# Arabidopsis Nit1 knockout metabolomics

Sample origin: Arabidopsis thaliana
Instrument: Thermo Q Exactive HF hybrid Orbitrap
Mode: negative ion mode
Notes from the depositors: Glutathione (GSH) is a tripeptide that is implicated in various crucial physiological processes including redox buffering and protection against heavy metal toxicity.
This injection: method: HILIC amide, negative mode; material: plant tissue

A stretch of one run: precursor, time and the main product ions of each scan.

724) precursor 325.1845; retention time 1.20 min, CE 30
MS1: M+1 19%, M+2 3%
183.011 6
325.184 100

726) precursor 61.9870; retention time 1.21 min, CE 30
61.987 100

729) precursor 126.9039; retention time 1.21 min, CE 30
126.875 1
126.904 100
126.926 1

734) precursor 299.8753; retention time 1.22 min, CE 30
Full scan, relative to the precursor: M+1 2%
126.904 100
254.817 7

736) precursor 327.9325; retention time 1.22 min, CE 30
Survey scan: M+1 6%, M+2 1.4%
126.904 100

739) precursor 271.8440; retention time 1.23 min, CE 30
126.904 100
254.817 10
271.844 11

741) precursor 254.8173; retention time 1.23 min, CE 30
115.003 4
126.904 100
175.024 28
254.817 15

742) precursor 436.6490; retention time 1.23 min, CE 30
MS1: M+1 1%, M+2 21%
126.904 100
436.649 74

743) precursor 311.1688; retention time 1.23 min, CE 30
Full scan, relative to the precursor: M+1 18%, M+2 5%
183.011 5
311.169 100

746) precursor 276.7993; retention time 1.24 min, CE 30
126.904 75
214.055 5
276.799 100

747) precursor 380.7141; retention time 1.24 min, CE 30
126.904 100
380.714 21

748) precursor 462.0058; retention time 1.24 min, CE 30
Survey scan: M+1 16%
126.904 100
216.168 5

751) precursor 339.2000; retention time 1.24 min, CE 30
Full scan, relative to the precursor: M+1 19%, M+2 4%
183.011 1
184.019 2
339.200 100

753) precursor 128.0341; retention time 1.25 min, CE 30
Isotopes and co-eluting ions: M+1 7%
67.029 2
82.028 2
128.034 100

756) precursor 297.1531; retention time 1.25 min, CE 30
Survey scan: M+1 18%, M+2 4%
183.011 6
297.153 100

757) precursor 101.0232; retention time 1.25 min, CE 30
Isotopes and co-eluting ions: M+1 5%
55.018 9
57.033 36
59.013 40
73.028 45
101.023 100

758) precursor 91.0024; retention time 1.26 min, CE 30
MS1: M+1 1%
68.329 92
68.334 96
68.881 92
75.746 100

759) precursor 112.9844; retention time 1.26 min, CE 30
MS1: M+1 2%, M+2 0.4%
68.994 100
112.984 4

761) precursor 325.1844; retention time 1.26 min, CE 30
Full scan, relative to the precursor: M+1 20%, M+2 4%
183.011 1
184.019 2
325.184 100

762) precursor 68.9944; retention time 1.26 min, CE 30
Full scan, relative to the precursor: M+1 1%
68.994 100

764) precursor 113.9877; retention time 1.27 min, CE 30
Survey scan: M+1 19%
68.994 100
69.998 96
113.988 7

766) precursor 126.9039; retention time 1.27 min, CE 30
83.049 1
126.904 100

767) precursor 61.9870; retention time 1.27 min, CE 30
61.987 100

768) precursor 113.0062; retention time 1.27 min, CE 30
68.994 100

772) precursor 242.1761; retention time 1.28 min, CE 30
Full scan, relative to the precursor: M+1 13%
80.964 2
112.936 3
181.159 16
198.186 2
224.165 4
225.149 31
242.176 100

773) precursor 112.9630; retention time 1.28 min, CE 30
68.994 100

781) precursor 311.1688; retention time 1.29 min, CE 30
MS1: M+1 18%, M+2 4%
183.013 1
184.019 2
311.169 100

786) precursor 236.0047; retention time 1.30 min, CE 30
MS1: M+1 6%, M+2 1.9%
61.987 100

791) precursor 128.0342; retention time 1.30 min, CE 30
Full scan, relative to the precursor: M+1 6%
50.508 1
62.287 1
82.029 2
88.017 2
106.656 2
128.034 100

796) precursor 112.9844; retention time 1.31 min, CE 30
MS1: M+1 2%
68.994 100
112.984 4

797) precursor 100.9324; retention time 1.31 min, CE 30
56.930 1
57.033 2
59.012 2
60.974 1
73.028 5
100.932 100

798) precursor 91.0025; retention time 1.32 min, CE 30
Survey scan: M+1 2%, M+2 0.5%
74.389 100

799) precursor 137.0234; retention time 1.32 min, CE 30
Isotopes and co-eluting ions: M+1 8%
93.033 100
137.023 29

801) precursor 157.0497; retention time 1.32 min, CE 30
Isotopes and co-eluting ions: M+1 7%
113.060 100
157.050 12

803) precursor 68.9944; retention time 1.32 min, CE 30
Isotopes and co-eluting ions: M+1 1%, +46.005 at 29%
68.994 100

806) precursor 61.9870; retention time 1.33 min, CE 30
61.987 100

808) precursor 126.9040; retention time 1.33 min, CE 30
63.961 2
79.956 38
80.964 39
126.904 100

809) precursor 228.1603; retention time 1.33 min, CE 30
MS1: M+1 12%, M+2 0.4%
57.039 1
126.952 1
167.143 16
184.170 2
210.149 4
211.134 27
228.160 100

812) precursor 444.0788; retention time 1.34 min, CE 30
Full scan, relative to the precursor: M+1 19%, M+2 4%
61.987 100

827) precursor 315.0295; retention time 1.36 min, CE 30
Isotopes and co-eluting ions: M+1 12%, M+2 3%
79.956 14
95.951 6
96.959 100
315.030 64
